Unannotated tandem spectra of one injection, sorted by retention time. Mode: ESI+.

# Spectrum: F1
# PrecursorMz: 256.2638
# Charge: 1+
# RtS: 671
mass,abundance
88.0758,133
91.0141,11
102.0913,64
116.1068,20
256.2639,1000

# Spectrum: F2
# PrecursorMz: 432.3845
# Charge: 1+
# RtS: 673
mass,abundance
81.0702,138
83.0859,141
93.0701,579
95.0858,107
97.1017,151
101.0600,145
107.0857,197
109.1015,200
121.1012,130
123.1168,82
129.0550,380
133.1014,285
135.1169,153
147.0658,75
149.1331,91
150.1282,138
151.1121,417
163.1487,74
168.1387,1000
247.2427,163
265.2532,236
282.2797,997

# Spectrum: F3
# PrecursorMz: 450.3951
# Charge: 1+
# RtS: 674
mass,abundance
81.0702,109
83.0859,246
85.0647,87
93.0701,803
95.0857,209
97.1014,180
107.0860,324
109.1015,287
111.1170,81
121.1017,94
123.1176,71
133.1013,710
135.1171,66
141.1283,202
151.1120,850
168.1388,855
186.1499,116
236.0807,66
247.2435,275
265.2543,247
282.2797,1000
432.3824,430

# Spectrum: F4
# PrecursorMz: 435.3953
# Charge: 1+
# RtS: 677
mass,abundance
93.0702,22
95.0855,33
109.1014,112
119.0859,30
137.0965,35
154.1229,1000
171.1495,542
418.3686,20

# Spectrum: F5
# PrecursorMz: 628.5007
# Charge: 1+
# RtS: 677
mass,abundance
81.0702,31
85.1015,174
87.0440,35
89.0599,1000
91.0579,28
97.1012,33
117.0913,76
133.0862,473
177.1124,110
223.0631,26
225.0441,46
226.0446,22
285.2798,34
299.0604,193
300.0627,85
301.0598,36
329.3010,24
356.0699,76
414.0954,22
447.3479,26
479.6868,26
611.4724,90

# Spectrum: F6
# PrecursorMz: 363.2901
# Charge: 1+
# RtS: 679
mass,abundance
81.0702,30
83.0857,25
93.0701,29
95.0856,34
107.0857,46
119.0857,48
121.1014,36
133.1014,59
135.0806,41
135.1169,46
147.1169,26
149.0964,29
149.1329,23
161.1327,28
163.1484,24
175.1485,44
177.1277,28
179.1435,38
191.1433,100
203.1798,33
303.2683,181
331.2635,1000

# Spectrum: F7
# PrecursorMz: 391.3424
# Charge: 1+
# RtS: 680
mass,abundance
83.0858,32
85.1014,168
89.0599,1000
97.1014,36
107.0705,58
133.0861,323
151.0967,53
177.1127,56
195.1231,160
391.3389,35

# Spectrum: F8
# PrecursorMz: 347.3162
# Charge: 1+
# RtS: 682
mass,abundance
83.0858,28
83.8989,22
85.1011,143
85.9264,21
89.0599,1000
95.0854,44
97.1011,26
107.0703,44
109.1009,25
111.1163,26
121.1015,30
133.0861,178
149.1323,26
151.0966,327
279.0340,24
283.1881,51
297.2566,95
315.2131,58

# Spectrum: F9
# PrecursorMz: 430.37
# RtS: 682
mass,abundance
81.0701,130
83.0858,41
91.0541,95
93.0701,1000
95.0857,120
97.1015,40
98.0967,28
105.0702,87
107.0856,84
109.1014,119
110.0968,139
121.1015,40
123.1171,47
133.1014,824
135.1173,38
149.1331,37
150.1281,129
151.1121,583
168.1387,358
245.2270,60
263.2379,82
280.2640,41

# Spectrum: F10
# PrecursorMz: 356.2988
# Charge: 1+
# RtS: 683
mass,abundance
81.0701,910
83.0858,526
93.0700,232
95.0857,1000
97.1013,409
105.0700,167
107.0857,220
109.1014,584
111.1170,172
119.0856,207
121.1014,375
123.1170,369
133.1013,299
135.1169,274
137.1326,176
147.1170,273
161.1327,190
175.1484,178
273.2577,578
291.2682,879
308.2945,578
339.2725,277

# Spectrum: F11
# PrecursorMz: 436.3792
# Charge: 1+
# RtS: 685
mass,abundance
91.0543,26
93.0700,24
95.0857,36
109.1014,161
111.1170,23
119.0857,35
136.1125,22
137.0963,55
154.1229,944
172.1335,1000
418.3693,40

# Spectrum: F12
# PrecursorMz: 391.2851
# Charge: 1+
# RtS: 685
mass,abundance
81.0702,75
83.0857,58
85.0650,129
93.0699,54
95.0858,52
97.0649,34
107.0856,39
109.0649,26
109.1012,29
121.1012,26
135.0806,25
149.1328,124
159.1173,33
167.1435,71
177.1273,79
191.1069,238
203.1434,73
245.1750,142
275.2007,1000
307.2270,32
331.2628,38
359.2579,262

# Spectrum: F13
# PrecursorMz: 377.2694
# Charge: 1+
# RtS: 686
mass,abundance
79.0545,74
81.0702,95
85.0650,181
93.0700,132
95.0856,90
97.0649,124
107.0857,137
121.1013,57
135.1170,484
145.1014,50
153.1277,298
163.1121,121
165.1277,77
177.1277,85
181.1221,43
191.1069,785
203.1435,162
231.1593,439
261.1852,1000
317.2479,126
345.2431,824
377.2671,250

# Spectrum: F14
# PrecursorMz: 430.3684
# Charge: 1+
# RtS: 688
mass,abundance
81.0701,183
83.0856,65
91.0543,93
93.0700,1000
95.0857,162
97.1012,78
105.0696,114
107.0856,170
109.1015,192
110.0966,215
121.1014,61
123.1171,68
125.0962,38
133.1013,805
135.1173,86
147.1167,59
149.1326,56
150.1281,111
151.1120,556
168.1386,680
245.2266,57
263.2371,128

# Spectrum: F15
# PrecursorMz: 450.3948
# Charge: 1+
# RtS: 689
mass,abundance
81.0701,73
83.0858,35
91.0543,96
93.0700,921
95.0857,36
97.1013,46
105.0700,117
107.0856,191
109.1013,81
111.0807,62
121.1015,29
123.1169,93
133.1013,1000
150.1284,31
151.1120,777
168.1384,203
169.1225,197
247.2420,42
265.2511,40
282.2795,270
432.3835,132
447.3464,38

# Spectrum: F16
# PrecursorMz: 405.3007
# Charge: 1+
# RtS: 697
mass,abundance
81.0701,117
83.0859,60
85.0650,168
93.0701,49
95.0857,117
97.0649,37
97.1013,36
107.0856,62
109.1016,43
121.1011,56
135.0805,39
163.1483,139
173.1327,71
177.1277,101
181.1590,93
191.1068,299
203.1435,163
259.1906,213
289.2163,1000
345.2796,70
373.2742,347
405.2958,107

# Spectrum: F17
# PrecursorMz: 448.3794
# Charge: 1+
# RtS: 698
mass,abundance
81.0702,33
93.0699,25
95.0857,50
109.1014,86
119.0857,29
121.1015,21
137.0964,33
154.1229,427
156.1387,29
166.1231,29
186.1491,1000
398.3409,31
416.3531,64

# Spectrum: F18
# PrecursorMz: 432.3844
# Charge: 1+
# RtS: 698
mass,abundance
81.0700,121
83.0857,91
91.0541,66
93.0700,732
95.0855,86
97.1013,105
105.0700,69
107.0857,140
109.1014,141
110.0966,148
114.0915,51
121.1014,66
123.1171,54
125.0962,52
133.1013,557
135.1173,74
150.1279,167
151.1120,374
168.1385,1000
247.2417,132
265.2529,152
282.2791,620

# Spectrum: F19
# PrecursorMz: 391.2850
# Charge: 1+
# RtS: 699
mass,abundance
81.0701,207
83.0858,184
85.0649,93
93.0700,169
95.0856,137
97.0649,113
107.0856,151
109.1013,67
111.0806,69
121.1013,90
135.1170,79
149.1328,531
159.1171,150
167.1433,302
177.1277,318
191.1069,855
203.1434,311
245.1750,628
275.2008,393
331.2632,162
359.2587,1000
391.2842,202

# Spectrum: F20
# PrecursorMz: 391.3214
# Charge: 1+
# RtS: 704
mass,abundance
81.0702,35
95.0857,50
107.0858,46
109.1015,34
119.0858,50
121.1012,39
123.0808,25
133.1016,53
135.0804,31
149.0962,29
149.1328,27
161.1326,53
163.1490,35
165.1276,31
175.1484,59
179.1436,32
191.1432,61
275.2004,33
331.2998,279
359.2615,46
359.2953,1000
391.3248,129

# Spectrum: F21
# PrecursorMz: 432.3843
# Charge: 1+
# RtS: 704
mass,abundance
81.0701,72
83.0857,48
91.0543,77
93.0700,1000
95.0856,37
97.1013,47
98.0966,46
105.0700,64
107.0857,54
109.1014,57
110.0966,174
121.1014,28
125.0964,24
133.1013,802
135.1169,33
149.1327,25
150.1280,127
151.1120,610
168.1385,382
247.2425,50
265.2528,55
282.2792,200

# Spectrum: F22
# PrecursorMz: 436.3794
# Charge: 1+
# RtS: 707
mass,abundance
81.0702,29
95.0857,224
97.1013,116
112.1123,26
122.0964,28
123.0805,49
140.1071,523
172.1335,1000

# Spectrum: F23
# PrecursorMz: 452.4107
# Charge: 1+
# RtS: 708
mass,abundance
88.0753,22
93.0700,145
107.0857,48
109.1011,44
133.1015,88
150.1272,26
151.1120,146
168.1386,220
284.2949,1000
434.4004,189

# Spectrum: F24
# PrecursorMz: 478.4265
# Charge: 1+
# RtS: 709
mass,abundance
81.0702,145
83.0858,168
93.0701,604
95.0857,154
97.1014,193
107.0857,192
109.1014,257
110.0966,73
111.1170,112
114.0917,65
121.1014,94
123.1172,82
133.1014,428
135.1170,124
149.1330,86
150.1280,140
151.1120,533
168.1386,930
275.2736,193
293.2840,245
310.3105,1000
460.4156,535

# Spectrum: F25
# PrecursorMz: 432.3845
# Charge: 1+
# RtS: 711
mass,abundance
81.0702,95
83.0858,82
91.0545,68
93.0701,1000
95.0856,80
97.1014,79
105.0699,97
107.0857,123
109.1014,89
110.0967,187
121.1013,69
125.0963,51
133.1014,724
135.1168,51
149.1327,46
150.1281,150
151.1120,554
153.1276,38
168.1386,657
247.2425,90
265.2531,98
282.2793,336

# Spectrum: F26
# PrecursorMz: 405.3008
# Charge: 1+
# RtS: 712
mass,abundance
81.0702,181
83.0858,103
85.0651,171
93.0700,65
95.0857,173
97.0650,61
97.1014,70
107.0858,109
109.1014,50
121.1014,110
135.0806,49
163.1484,264
173.1328,130
177.1278,189
181.1590,164
191.1070,455
191.1431,46
203.1435,252
259.1908,366
289.2164,1000
345.2791,98
373.2746,581

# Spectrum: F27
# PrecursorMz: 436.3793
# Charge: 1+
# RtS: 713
mass,abundance
81.0701,43
89.0599,86
95.0856,199
97.1013,93
122.0966,21
123.0806,34
133.0860,33
140.1072,479
172.1335,1000
172.1696,198
195.1228,37
419.3744,26

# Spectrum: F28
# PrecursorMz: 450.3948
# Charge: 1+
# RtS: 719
mass,abundance
95.0857,38
109.1014,125
111.1170,21
119.0857,31
137.0963,46
154.1229,674
186.1491,1000
418.3684,34

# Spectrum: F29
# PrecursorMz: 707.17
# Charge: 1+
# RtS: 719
mass,abundance
91.0575,182
93.0546,71
225.0620,53
285.0105,45
286.0113,53
287.0088,90
288.0084,71
299.0631,67
300.0645,60
301.0580,94
302.0582,73
355.0730,50
356.0703,84
357.0703,137
358.0703,113
359.0686,76
360.0687,45
361.0269,93
362.0263,91
363.0262,67
432.0892,70
707.1708,1000

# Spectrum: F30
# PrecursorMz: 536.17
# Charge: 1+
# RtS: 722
mass,abundance
91.0575,110
149.0451,153
167.0556,295
221.0845,28
223.0640,43
225.0432,50
239.0952,84
281.0508,111
283.0305,65
299.0617,1000
344.9770,154
359.0290,85
415.0372,129
503.1080,36

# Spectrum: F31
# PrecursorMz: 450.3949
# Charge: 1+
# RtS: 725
mass,abundance
95.0857,23
109.1014,95
119.0859,21
137.0964,41
154.1229,594
186.1492,1000
418.3690,24

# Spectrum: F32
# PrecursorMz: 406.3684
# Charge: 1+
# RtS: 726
mass,abundance
81.0702,23
91.0544,208
93.0701,361
95.0858,43
108.0811,23
109.0649,33
110.0966,57
117.0701,27
119.0857,832
121.1016,21
123.0803,21
125.0962,107
136.1123,1000
138.1280,41
151.1120,383
168.1386,439
256.2638,99
374.3419,83

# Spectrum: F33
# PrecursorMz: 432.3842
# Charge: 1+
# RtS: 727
mass,abundance
79.0544,21
81.0701,46
91.0543,229
93.0700,396
95.0856,69
105.0700,21
107.0856,53
108.0809,26
109.0650,37
109.1014,31
110.0966,37
117.0700,27
119.0857,871
121.1014,35
125.0963,37
133.1014,30
136.1123,1000
138.1279,48
151.1120,385
168.1385,418
282.2796,24
400.3577,98

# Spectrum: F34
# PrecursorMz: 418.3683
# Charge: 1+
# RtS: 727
mass,abundance
81.0702,96
83.0857,57
91.0543,130
93.0701,433
95.0857,221
97.1013,44
105.0699,24
107.0856,34
109.1014,138
110.0967,72
111.0805,55
119.0858,327
121.1011,28
135.1168,23
136.1123,350
137.0964,217
149.1332,24
154.1229,1000
247.2425,31
265.2527,26
282.2792,105
400.3575,27

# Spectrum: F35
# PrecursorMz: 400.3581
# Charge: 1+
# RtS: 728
mass,abundance
91.0543,125
93.0700,95
119.0857,1000
136.1123,321
282.2793,23

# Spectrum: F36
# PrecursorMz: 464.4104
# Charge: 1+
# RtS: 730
mass,abundance
81.0701,163
91.0545,239
93.0700,355
95.0856,57
105.0700,35
109.1013,31
110.0967,79
119.0857,1000
121.1019,55
123.0808,38
125.0965,97
133.1013,73
136.1123,997
150.1279,25
151.0764,66
151.1121,274
168.1386,649
183.1021,97
200.1651,80
282.2799,70
396.1869,27
432.3862,92

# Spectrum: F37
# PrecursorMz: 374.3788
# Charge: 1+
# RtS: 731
mass,abundance
87.9771,19
91.0544,637
110.0966,41
282.3156,116
374.3791,1000

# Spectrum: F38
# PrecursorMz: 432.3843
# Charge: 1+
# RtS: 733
mass,abundance
81.0702,37
91.0544,190
93.0700,350
95.0856,56
107.0857,37
109.0650,22
109.1013,27
110.0966,46
117.0700,25
119.0857,742
121.1014,36
125.0964,30
133.1012,21
136.1123,1000
138.1279,50
151.1120,347
168.1386,477
282.2785,28
400.3582,80

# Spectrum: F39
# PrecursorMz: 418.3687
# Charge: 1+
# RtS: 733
mass,abundance
81.0702,61
83.0857,37
91.0544,119
93.0701,362
95.0857,181
97.1014,32
107.0858,22
109.1014,115
110.0966,62
111.0808,46
119.0857,281
121.1013,28
135.1173,24
136.1123,285
137.0963,163
154.1229,1000
247.2430,28
265.2524,26
282.2793,105

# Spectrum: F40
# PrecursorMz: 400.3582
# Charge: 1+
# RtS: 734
mass,abundance
91.0544,110
93.0701,95
119.0857,1000
136.1123,345
282.2794,27

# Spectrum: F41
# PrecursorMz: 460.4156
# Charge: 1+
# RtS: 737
mass,abundance
81.0702,69
83.0857,44
91.0543,82
93.0701,1000
95.0857,39
97.1013,37
98.0965,32
105.0700,75
107.0858,38
109.1014,47
110.0966,188
121.1014,25
125.0963,20
133.1014,762
135.1169,28
150.1280,126
151.1121,521
168.1387,318
275.2734,31
293.2836,34
310.3105,133
447.3486,22

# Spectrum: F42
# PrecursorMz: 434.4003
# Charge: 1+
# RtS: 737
mass,abundance
81.0701,50
88.0760,21
91.0543,75
93.0701,1000
95.0857,34
98.0965,63
105.0701,54
107.0857,39
109.1009,39
110.0965,147
112.1123,33
125.0966,22
133.1014,845
138.1278,49
150.1279,165
151.1120,730
153.1280,22
168.1386,346
284.2950,869

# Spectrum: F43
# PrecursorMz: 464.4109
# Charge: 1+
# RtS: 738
mass,abundance
81.0702,56
91.0544,29
95.0860,40
123.1174,28
133.1016,39
151.1124,33
168.1385,729
200.1647,1000
432.3851,60

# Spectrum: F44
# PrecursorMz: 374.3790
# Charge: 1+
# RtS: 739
mass,abundance
87.9771,18
91.0544,625
110.0966,24
282.3159,113
374.3791,1000

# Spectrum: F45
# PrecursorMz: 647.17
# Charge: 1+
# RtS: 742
mass,abundance
91.0575,283
100.1124,108
190.8452,47
225.0612,45
237.0805,74
239.0778,100
240.0780,75
287.0072,193
301.0615,96
357.0694,104
358.0684,358
359.0672,113
361.0278,57
363.0300,58
385.1803,193
500.5452,52
647.1682,1000

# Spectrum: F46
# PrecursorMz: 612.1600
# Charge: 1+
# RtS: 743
mass,abundance
91.0575,120
223.0641,313
225.0434,286
227.0229,44
268.9786,25
281.0510,107
283.0305,52
285.0098,156
297.0825,143
299.0618,1000
355.0706,521
371.1026,33
373.0807,57

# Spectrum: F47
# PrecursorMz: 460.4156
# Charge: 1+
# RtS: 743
mass,abundance
81.0702,80
83.0857,63
91.0543,63
93.0701,1000
95.0857,64
97.1013,47
100.0756,20
105.0701,74
107.0856,60
109.1013,66
110.0965,164
123.1169,22
133.1014,825
135.1167,22
150.1280,117
151.1121,581
168.1385,353
275.2732,23
293.2843,61
310.3106,227

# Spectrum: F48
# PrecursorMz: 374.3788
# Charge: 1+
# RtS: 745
mass,abundance
87.9770,24
91.0543,628
110.0965,18
282.3153,114
374.3790,1000

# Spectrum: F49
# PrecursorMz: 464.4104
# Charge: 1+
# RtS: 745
mass,abundance
81.0699,23
95.0856,202
97.1013,90
110.0963,23
112.1119,22
119.0856,24
123.0806,38
140.1071,481
168.1386,97
172.1335,1000
200.2009,49
432.3845,22

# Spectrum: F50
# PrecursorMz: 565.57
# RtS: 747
mass,abundance
281.2953,266
282.2793,981
299.3058,211
309.3266,278
310.3105,1000
327.3374,212
565.5661,145

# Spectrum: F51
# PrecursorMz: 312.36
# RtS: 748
mass,abundance
88.0757,15
90.9768,11
102.0914,7
107.9670,12
312.3616,1000

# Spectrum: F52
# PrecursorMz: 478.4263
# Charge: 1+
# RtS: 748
mass,abundance
81.0702,51
84.0809,30
95.0857,32
96.0446,45
135.1168,29
182.1543,790
214.1805,1000
428.3902,20
446.3998,71

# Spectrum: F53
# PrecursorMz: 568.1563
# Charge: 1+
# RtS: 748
mass,abundance
91.0575,313
107.0523,80
149.0451,190
158.9643,22
163.0609,340
167.0557,363
181.0712,759
226.9522,27
237.0791,117
239.0956,23
281.0519,25
283.0305,90
297.0460,414
299.0617,381
344.9772,698
359.0286,57
399.0067,22
415.0369,479
418.9960,28
431.0330,91
447.3439,25
519.1023,1000

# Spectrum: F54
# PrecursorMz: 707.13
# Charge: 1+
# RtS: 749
mass,abundance
91.0575,219
93.0540,38
149.0450,44
167.0559,37
196.0764,38
217.1943,36
288.0085,45
358.0677,33
361.0265,141
446.0824,52
448.0818,179
449.0811,139
450.0818,187
707.1345,1000

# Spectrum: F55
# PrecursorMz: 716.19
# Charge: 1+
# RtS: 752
mass,abundance
91.0577,203
107.0525,82
142.1593,64
149.0448,46
163.0609,73
167.0559,101
181.0717,172
223.0638,51
225.0434,48
237.0796,993
299.0606,27
341.0187,26
342.9981,75
357.0122,136
359.0293,508
371.0652,124
445.0846,1000

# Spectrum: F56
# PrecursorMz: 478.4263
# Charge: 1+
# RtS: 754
mass,abundance
81.0702,31
95.0860,26
96.0445,37
119.0851,20
135.1165,21
182.1543,626
214.1804,1000
446.4008,62

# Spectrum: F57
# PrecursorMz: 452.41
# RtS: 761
mass,abundance
95.0856,30
109.1014,111
119.0856,26
136.1125,20
137.0964,41
154.1229,710
186.1492,1000

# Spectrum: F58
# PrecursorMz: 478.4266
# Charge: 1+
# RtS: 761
mass,abundance
81.0701,22
95.0856,41
109.1013,134
111.1170,21
119.0857,30
136.1124,23
137.0962,42
154.1229,652
186.1491,1000
446.4001,48

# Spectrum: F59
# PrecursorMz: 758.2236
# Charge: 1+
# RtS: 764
mass,abundance
91.0575,341
149.0451,154
167.0557,360
221.0845,70
225.0434,204
227.0229,38
239.0953,231
268.9790,20
281.0509,115
283.0305,53
285.0097,102
299.0617,1000
341.0179,30
342.9973,34
344.9768,163
355.0704,133
359.0292,382
415.0374,138
429.0894,113
447.3474,24
503.1073,67

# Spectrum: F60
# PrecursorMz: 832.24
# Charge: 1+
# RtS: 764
mass,abundance
91.0575,619
114.0736,21
149.0450,170
167.0557,428
221.0851,174
225.0434,226
227.0228,30
239.0951,476
268.9788,65
281.0498,117
283.0304,25
285.0096,512
299.0617,988
324.9874,22
342.9990,31
344.9769,187
355.0705,1000
359.0287,326
373.0817,86
415.0380,126
418.9972,116
429.0895,65

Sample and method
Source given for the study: environmental samples
Mass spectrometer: Q Exactive
Setting: coral reef, Moorea
Material: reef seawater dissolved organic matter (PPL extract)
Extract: solid-phase extraction (PPL)
Project: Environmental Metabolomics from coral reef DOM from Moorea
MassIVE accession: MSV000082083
